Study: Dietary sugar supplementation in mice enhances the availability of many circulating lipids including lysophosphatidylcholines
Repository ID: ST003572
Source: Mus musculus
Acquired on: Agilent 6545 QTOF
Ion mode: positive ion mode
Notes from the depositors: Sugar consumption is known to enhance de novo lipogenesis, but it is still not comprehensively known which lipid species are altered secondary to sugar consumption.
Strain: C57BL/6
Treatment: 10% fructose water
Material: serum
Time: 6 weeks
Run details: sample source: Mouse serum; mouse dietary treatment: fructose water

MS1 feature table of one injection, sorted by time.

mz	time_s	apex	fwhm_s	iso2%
407.3	299	3.3e2	9	-
185.1	299	3.3e2	5	-
502.4	299	1.7e3	8	-
281.2	302	5.3e2	7	-
580.4	303	1.5e3	14	-
864.5	303	9.1e2	12	-
284.3	303	4.7e2	5	-
424.4	303	1.9e3	16	-
380.3	303	1.0e3	14	-
458.3	303	9.1e2	8	-
638.8	303	3.6e2	2	-
429.3	304	3.4e2	6	-
239.1	304	4.9e2	16	-
865.5	305	5.6e2	14	-
286.3	306	4.1e2	10	-
546.4	308	2.0e3	9	-
414.3	308	4.9e2	7	-
528.4	308	3.4e2	19	-
257.3	309	4.4e2	8	-
476.3	309	6.2e2	8	-
652.2	309	4.9e2	7	-
412.9	309	3.5e2	13	-
820.5	310	9.9e2	12	-
363.3	310	5.8e2	17	-
1320.7	310	3.9e2	22	-
563.6	310	5.8e2	6	-
195.1	310	4.8e2	7	-
746.6	310	3.4e2	8	-
688.5	310	3.4e2	10	-
312.3	311	7.5e2	9	-
313.3	311	6.1e2	8	-
482.3	313	5.5e2	8	-
484.4	313	3.7e2	19	-
644.5	314	6.4e2	10	-
595.4	314	6.3e2	16	-
760.5	314	5.4e2	52	-
777.5	314	4.2e2	10	-
702.5	315	7.4e2	22	-
322.2	315	7.0e2	7	-
263.2	315	3.9e2	8	-
776.5	316	9.3e2	9	-
253.3	316	4.0e2	9	-
792.8	317	5.5e2	30	-
412.9	317	3.3e2	4	-
594.4	317	1.4e3	11	-
572.4	317	7.2e2	8	-
228.2	317	4.2e2	3	-
658.5	318	1.2e3	26	-
299.3	318	5.0e2	8	-
526.4	318	4.6e2	4	-
573.4	320	4.1e2	9	-
721.3	321	3.3e2	6	-
184.1	322	1.1e3	10	-
600.5	322	8.5e2	11	-
545.3	322	6.8e2	8	-
504.3	322	3.5e2	8	-
733.5	323	3.4e2	6	-
544.3	323	1.9e3	9	-
293.3	323	1.3e3	8	-
720.3	323	9.0e2	8	-
557.4	324	3.5e2	8	-
614.5	325	1.8e3	26	-
520.3	325	3.3e2	4	-
412.4	325	4.0e2	5	-
732.4	326	6.3e2	15	-
556.4	328	8.2e2	13	-
688.4	328	4.8e2	11	-
540.4	328	3.9e2	10	-
595.4	328	3.4e2	4	-
615.5	329	6.9e2	24	-
1144.7	330	5.4e2	136	-
279.3	331	4.5e2	7	-
644.4	331	3.3e2	9	-
892.5	332	4.4e2	70	-
515.4	332	3.7e2	5	-
570.5	332	2.1e3	23	-
902.8	333	3.6e2	11	-
283.3	333	1.3e3	31	-
512.4	333	1.1e3	10	-
390.9	335	3.7e2	9	-
328.4	335	1.0e3	13	-
571.5	336	8.9e2	20	-
322.2	336	4.9e2	7	-
748.8	337	1.0e3	24	-
299.3	337	5.5e2	15	-
716.4	337	3.9e2	34	-
321.2	338	2.1e3	8	-
263.2	338	3.3e2	5	-
600.5	338	5.9e2	7	-
672.4	338	3.7e2	3	-
1166.7	338	3.3e2	9	-
616.5	338	3.2e2	4	-
620.4	339	3.9e2	13	-
480.3	339	1.4e3	8	-
527.4	339	8.8e2	23	-
610.8	339	3.5e2	17	-
434.8	339	3.3e2	2	-
468.4	340	1.2e3	11	-
480.3	341	5.8e2	7	-
510.4	342	9.5e2	14	-
